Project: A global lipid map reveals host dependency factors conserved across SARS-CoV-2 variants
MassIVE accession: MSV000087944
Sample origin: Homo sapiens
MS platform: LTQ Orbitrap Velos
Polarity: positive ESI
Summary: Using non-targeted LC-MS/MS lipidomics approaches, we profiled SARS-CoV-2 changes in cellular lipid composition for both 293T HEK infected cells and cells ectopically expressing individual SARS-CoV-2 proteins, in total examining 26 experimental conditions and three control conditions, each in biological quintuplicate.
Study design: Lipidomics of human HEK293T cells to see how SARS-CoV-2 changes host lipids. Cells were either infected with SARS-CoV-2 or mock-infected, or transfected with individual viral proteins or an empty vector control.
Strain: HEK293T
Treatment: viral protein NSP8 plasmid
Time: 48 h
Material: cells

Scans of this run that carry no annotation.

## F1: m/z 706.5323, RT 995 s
184.031 (100),
185.036 (30),
186.023 (12)

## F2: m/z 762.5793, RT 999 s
184.062 (14),
563.802 (3),
577.569 (12),
589.603 (2),
621.494 (100),
701.591 (3),
702.683 (7),
703.595 (13),
704.634 (9),
719.583 (2),
744.642 (8)

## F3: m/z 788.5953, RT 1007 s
184.094 (13),
534.396 (3),
577.630 (8),
589.704 (5),
603.646 (17),
610.589 (7),
647.594 (17),
659.965 (3),
728.338 (6),
729.707 (16),
730.594 (100),
734.933 (3),
745.647 (5),
756.501 (3),
770.051 (3),
770.707 (11),
771.739 (4),
788.602 (6)

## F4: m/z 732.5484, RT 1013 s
184.018 (100),
185.032 (28),
186.030 (11)

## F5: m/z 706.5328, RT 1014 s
184.074 (100),
185.078 (26),
186.079 (12)

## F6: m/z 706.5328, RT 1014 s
184.029 (100),
185.030 (30),
186.025 (12),
315.209 (3),
392.313 (3),
688.544 (3)

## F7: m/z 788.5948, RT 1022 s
184.132 (18),
210.889 (4),
367.255 (5),
461.358 (3),
531.224 (4),
532.479 (3),
548.019 (3),
575.740 (6),
589.597 (5),
602.773 (4),
603.578 (41),
647.597 (15),
706.434 (4),
729.725 (9),
730.604 (100),
745.453 (12),
770.723 (12),
771.593 (3)

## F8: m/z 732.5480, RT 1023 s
184.021 (100),
185.004 (28),
186.039 (10)

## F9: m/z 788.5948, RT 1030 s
92.971 (3),
95.086 (6),
109.101 (4),
121.102 (5),
123.117 (3),
184.074 (100),
210.977 (5),
265.254 (9),
266.284 (3),
336.725 (3),
339.293 (5),
349.848 (4),
352.288 (4),
356.368 (3),
438.827 (3),
498.219 (3),
603.538 (58),
708.075 (3)

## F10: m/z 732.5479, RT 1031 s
184.022 (100),
185.039 (28),
186.015 (10),
482.404 (3)

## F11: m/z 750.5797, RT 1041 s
184.135 (15),
201.179 (8),
364.393 (7),
392.368 (33),
429.383 (30),
437.271 (37),
495.519 (7),
498.397 (7),
564.907 (11),
565.674 (25),
609.507 (95),
675.557 (17),
691.387 (26),
692.534 (100),
707.524 (36),
721.068 (8),
732.725 (33),
733.488 (12)

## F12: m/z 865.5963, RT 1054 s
328.170 (3),
339.354 (4),
559.850 (3),
584.268 (3),
671.663 (6),
676.531 (3),
679.931 (15),
680.594 (100),
724.800 (4),
732.622 (4),
753.553 (3),
779.958 (9),
782.780 (4),
783.689 (23),
791.443 (5),
807.369 (10),
829.717 (8),
847.523 (26)

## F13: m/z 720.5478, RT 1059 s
184.075 (100),
185.078 (26),
186.079 (10),
720.547 (7)

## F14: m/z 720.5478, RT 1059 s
184.004 (100),
185.019 (28),
186.010 (11),
596.555 (3),
720.540 (10)

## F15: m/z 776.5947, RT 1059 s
102.056 (5),
184.074 (100),
200.955 (14),
262.056 (3),
327.231 (3),
415.275 (3),
429.238 (6),
437.206 (27),
455.256 (8),
463.221 (27),
537.887 (4),
577.521 (15),
590.506 (3),
597.933 (3),
603.537 (10),
672.707 (3),
733.483 (10),
763.869 (3)

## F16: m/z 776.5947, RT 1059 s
183.985 (10),
200.943 (5),
429.186 (7),
437.250 (12),
455.258 (8),
463.279 (11),
495.309 (4),
521.272 (8),
577.482 (100),
591.490 (48),
603.512 (68),
635.499 (8),
701.564 (5),
717.445 (14),
718.491 (21),
733.548 (19),
758.947 (8),
759.565 (9)

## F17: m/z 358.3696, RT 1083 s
79.097 (5),
119.046 (2),
128.051 (7),
140.167 (4),
145.132 (38),
231.934 (3),
266.254 (24),
268.326 (52),
284.166 (5),
316.348 (3),
339.419 (22),
340.351 (100),
341.407 (29)

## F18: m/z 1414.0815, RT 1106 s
706.527 (63),
707.530 (100),
708.504 (55),
720.520 (9),
721.526 (14),
722.540 (7),
889.646 (3),
890.638 (7),
891.579 (4),
1354.918 (6)

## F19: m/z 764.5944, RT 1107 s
184.000 (8),
577.474 (2),
579.553 (7),
623.432 (100),
706.548 (34),
746.639 (20)

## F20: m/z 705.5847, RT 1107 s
184.074 (100),
185.078 (29),
186.079 (12)

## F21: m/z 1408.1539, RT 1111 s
685.602 (5),
686.607 (3),
687.661 (3),
702.676 (2),
703.589 (51),
704.570 (100),
705.571 (44),
718.662 (2),
719.774 (4),
885.148 (2),
886.651 (45),
887.650 (56),
888.713 (54),
1389.917 (3)

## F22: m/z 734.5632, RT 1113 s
184.066 (100),
185.049 (29),
186.035 (15)

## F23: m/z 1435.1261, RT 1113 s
703.487 (53),
717.549 (3),
728.546 (2),
729.567 (2),
731.371 (3),
732.503 (76),
746.496 (8),
915.464 (100)

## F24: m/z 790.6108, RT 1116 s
184.087 (25),
262.192 (6),
524.331 (2),
579.577 (3),
591.655 (7),
603.585 (2),
604.524 (3),
605.563 (28),
610.557 (8),
612.640 (2),
617.710 (2),
628.614 (6),
649.506 (100),
731.515 (5),
732.555 (51),
773.644 (2)

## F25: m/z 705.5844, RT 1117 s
184.074 (100),
185.078 (31),
186.079 (12)

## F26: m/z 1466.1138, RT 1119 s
732.553 (63),
733.573 (100),
734.555 (57),
746.628 (8),
747.584 (14),
748.558 (8),
915.731 (3),
916.661 (7),
917.613 (4),
1406.890 (7)

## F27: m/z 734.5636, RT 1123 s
184.068 (100),
185.087 (31),
186.090 (11)

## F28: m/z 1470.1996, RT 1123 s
720.698 (3),
732.598 (84),
733.657 (2),
736.589 (2),
737.811 (7),
738.705 (60),
746.612 (8),
752.717 (2),
914.258 (6),
915.602 (100),
916.472 (4)

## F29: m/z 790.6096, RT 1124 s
184.061 (48),
506.456 (3),
524.397 (6),
591.590 (2),
605.632 (10),
617.574 (3),
649.557 (12),
732.581 (100),
733.609 (2)

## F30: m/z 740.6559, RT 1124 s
184.050 (2),
184.074 (100),
185.078 (25),
186.079 (10)

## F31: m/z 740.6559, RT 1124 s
184.025 (100),
185.001 (28),
186.005 (12),
599.596 (6),
722.578 (19)

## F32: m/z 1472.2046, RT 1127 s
721.680 (3),
731.606 (3),
732.623 (59),
733.586 (82),
734.567 (51),
738.658 (43),
739.681 (74),
740.648 (45),
746.582 (5),
747.583 (14),
748.686 (4),
753.834 (3),
754.639 (3),
915.081 (8),
915.812 (56),
916.688 (100),
917.632 (78),
1413.244 (3)

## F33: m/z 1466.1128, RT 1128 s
732.592 (64),
733.588 (100),
734.603 (50),
746.576 (7),
747.601 (16),
748.615 (7),
915.523 (3),
916.596 (7),
917.602 (4),
1406.433 (2),
1407.199 (5)

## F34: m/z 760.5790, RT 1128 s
146.983 (4),
184.074 (100),
185.078 (24),
186.079 (9),
577.566 (22),
701.559 (8)

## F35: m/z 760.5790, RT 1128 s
184.022 (59),
185.008 (14),
185.996 (5),
577.545 (4),
700.689 (5),
701.539 (100)

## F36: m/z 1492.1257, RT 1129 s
732.567 (75),
733.568 (92),
734.563 (52),
746.555 (8),
747.627 (12),
748.617 (7),
754.627 (8),
758.529 (61),
759.592 (100),
760.565 (58),
772.634 (9),
773.615 (16),
774.653 (7),
916.606 (6),
917.716 (4),
942.646 (5),
943.693 (6),
1433.165 (9)

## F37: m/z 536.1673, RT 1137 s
91.058 (4),
149.046 (40),
167.056 (20),
221.086 (8),
223.065 (10),
225.044 (4),
239.096 (8),
281.053 (40),
299.063 (100),
326.967 (3),
341.020 (6),
344.978 (18),
355.072 (2),
359.031 (16),
415.039 (44),
503.110 (3)

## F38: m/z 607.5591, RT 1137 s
135.140 (16),
137.147 (6),
151.127 (10),
152.150 (6),
163.139 (6),
165.154 (6),
247.261 (16),
248.288 (25),
249.255 (10),
250.272 (8),
265.237 (85),
266.247 (100),
267.241 (51),
268.279 (33),
321.300 (11),
322.338 (15),
532.645 (11),
533.576 (15)

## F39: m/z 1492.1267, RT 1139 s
732.474 (69),
733.506 (96),
734.499 (49),
746.556 (8),
747.532 (11),
748.553 (7),
758.487 (65),
759.512 (100),
760.543 (60),
772.490 (7),
773.539 (12),
774.622 (7),
915.543 (4),
916.617 (5),
917.584 (5),
942.627 (5),
943.662 (4),
1433.124 (8)

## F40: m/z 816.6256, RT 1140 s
184.123 (3),
478.398 (3),
605.808 (3),
630.149 (3),
631.563 (90),
675.573 (17),
757.446 (13),
758.556 (100),
759.168 (3),
772.947 (6)

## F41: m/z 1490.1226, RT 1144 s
732.500 (91),
746.501 (13),
758.529 (100),
772.582 (15),
915.575 (6),
941.708 (6),
1430.959 (6)

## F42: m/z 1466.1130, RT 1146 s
732.545 (67),
733.583 (100),
734.577 (60),
746.590 (10),
747.601 (14),
748.617 (8),
915.681 (3),
916.625 (6),
917.656 (5),
1407.091 (6)

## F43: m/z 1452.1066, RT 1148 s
720.498 (98),
732.510 (100),
734.480 (15),
746.589 (15),
903.572 (4),
915.588 (7),
1393.149 (4)

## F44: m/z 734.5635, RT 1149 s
184.024 (100),
185.047 (29),
186.076 (13)

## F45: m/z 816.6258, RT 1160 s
631.567 (100),
632.251 (5),
675.555 (10),
756.604 (2),
757.694 (7),
758.566 (46)

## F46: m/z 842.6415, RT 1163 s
184.065 (2),
558.341 (2),
560.321 (3),
656.595 (2),
657.592 (10),
658.434 (2),
701.553 (14),
760.542 (21),
761.495 (3),
782.739 (2),
783.663 (10),
784.568 (100)

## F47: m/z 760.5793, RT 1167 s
184.067 (100),
185.066 (25),
186.055 (8),
441.331 (2),
478.325 (8),
506.301 (5),
701.557 (5),
717.539 (4)

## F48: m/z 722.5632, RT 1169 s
184.074 (100),
185.078 (27),
186.079 (11),
722.561 (8)

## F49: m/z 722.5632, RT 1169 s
184.009 (100),
185.034 (31),
186.019 (11),
598.539 (12),
705.413 (4)

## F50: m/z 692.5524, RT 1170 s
184.074 (100),
185.078 (25),
186.079 (12),
692.557 (5)

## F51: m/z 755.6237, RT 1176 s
184.070 (100),
185.044 (26),
186.055 (10),
572.485 (3),
695.505 (6),
696.521 (14)

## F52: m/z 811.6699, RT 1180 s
184.051 (57),
185.184 (15),
208.049 (8),
506.424 (3),
528.298 (8),
605.534 (6),
627.596 (5),
667.342 (5),
714.562 (20),
725.621 (12),
743.489 (3),
747.881 (4),
752.941 (10),
753.690 (100),
769.648 (13),
776.745 (5),
793.740 (3),
794.587 (12)

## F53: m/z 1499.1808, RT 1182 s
746.575 (100),
747.610 (3),
752.794 (10),
753.656 (93),
760.580 (13),
767.656 (14),
929.565 (5),
936.672 (5),
1440.044 (6)

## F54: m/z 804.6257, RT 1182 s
183.986 (8),
420.310 (3),
466.336 (2),
604.486 (2),
605.587 (100),
618.379 (3),
619.557 (78),
631.715 (6),
663.517 (24),
744.701 (3),
745.576 (10),
746.571 (100),
761.548 (7),
775.722 (3),
786.451 (3)

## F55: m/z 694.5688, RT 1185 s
184.074 (100),
184.099 (2),
185.078 (29),
186.079 (13)

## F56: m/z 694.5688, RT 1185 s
184.051 (100),
185.044 (30),
186.055 (15),
651.498 (2)

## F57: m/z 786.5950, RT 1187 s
184.005 (100),
185.011 (25),
186.030 (7),
504.297 (2),
726.494 (2),
727.551 (4)

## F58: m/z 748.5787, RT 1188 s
184.054 (3),
184.074 (100),
185.078 (25),
186.079 (10),
385.276 (6)

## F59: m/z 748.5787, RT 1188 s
184.070 (73),
185.071 (19),
186.069 (7),
266.306 (4),
364.269 (100),
364.891 (4),
385.297 (52),
624.537 (4),
730.564 (20)

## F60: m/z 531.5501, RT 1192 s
105.001 (3),
184.067 (3),
259.314 (10),
271.314 (100),
289.325 (18)

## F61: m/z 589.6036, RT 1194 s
149.091 (8),
161.163 (2),
251.271 (21),
278.089 (5),
291.286 (4),
305.196 (4),
319.334 (2),
376.346 (6),
409.333 (5),
463.663 (4),
501.746 (2),
513.731 (40),
515.691 (15),
531.543 (100),
532.764 (3),
534.733 (3),
553.158 (8),
571.785 (5)

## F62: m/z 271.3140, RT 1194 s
82.088 (100),
84.104 (5),
109.118 (11),
121.033 (9),
135.068 (18),
149.060 (2),
177.212 (3),
208.184 (10),
209.086 (2),
210.922 (3),
215.200 (6),
253.884 (14)

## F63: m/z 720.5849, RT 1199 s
184.074 (100),
185.078 (26),
186.079 (11)

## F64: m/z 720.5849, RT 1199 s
184.010 (100),
185.001 (32),
186.023 (12),
677.474 (3)

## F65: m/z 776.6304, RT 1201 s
184.125 (2),
293.349 (3),
385.304 (19),
386.329 (36),
387.319 (26),
390.336 (78),
391.313 (100),
392.318 (55),
591.608 (4),
635.628 (10),
716.534 (3),
717.554 (8),
733.487 (6),
758.553 (28)

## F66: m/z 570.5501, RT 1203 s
121.095 (6),
123.112 (5),
124.989 (2),
135.100 (10),
137.144 (7),
149.123 (7),
153.095 (3),
158.207 (4),
163.083 (3),
172.202 (4),
207.201 (4),
225.193 (52),
254.291 (22),
272.317 (100),
328.375 (13),
496.548 (13)

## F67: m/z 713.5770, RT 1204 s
570.562 (11),
571.656 (17),
572.546 (100)

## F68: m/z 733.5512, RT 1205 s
120.967 (55),
145.999 (6),
164.009 (100),
184.074 (18),
185.078 (2),
225.223 (4),
272.298 (4),
401.209 (4),
419.219 (3),
448.284 (8),
570.551 (85),
592.533 (80),
610.543 (3),
690.510 (18),
733.552 (5)

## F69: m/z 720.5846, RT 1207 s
184.032 (100),
185.048 (31),
186.048 (14)

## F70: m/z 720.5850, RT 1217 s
184.074 (100),
185.078 (26),
186.079 (11)

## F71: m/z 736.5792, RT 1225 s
184.074 (100),
185.078 (24),
186.079 (11)

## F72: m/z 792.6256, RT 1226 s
184.031 (16),
605.507 (2),
606.592 (5),
607.528 (15),
651.508 (100),
733.605 (22),
734.540 (56),
749.450 (4),
774.645 (7)

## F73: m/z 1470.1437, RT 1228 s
734.534 (58),
735.539 (100),
736.524 (54),
748.582 (7),
749.559 (13),
750.605 (8),
917.515 (3),
918.602 (6),
919.591 (4),
1410.491 (2),
1411.154 (4)

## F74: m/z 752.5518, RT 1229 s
266.299 (5),
267.179 (3),
361.350 (5),
362.348 (15),
363.297 (10),
364.222 (73),
365.218 (100),
366.251 (41),
387.219 (31),
388.249 (59),
389.249 (52),
390.241 (28),
391.259 (45),
392.255 (24),
611.491 (7),
693.555 (3),
709.451 (9),
734.485 (56)
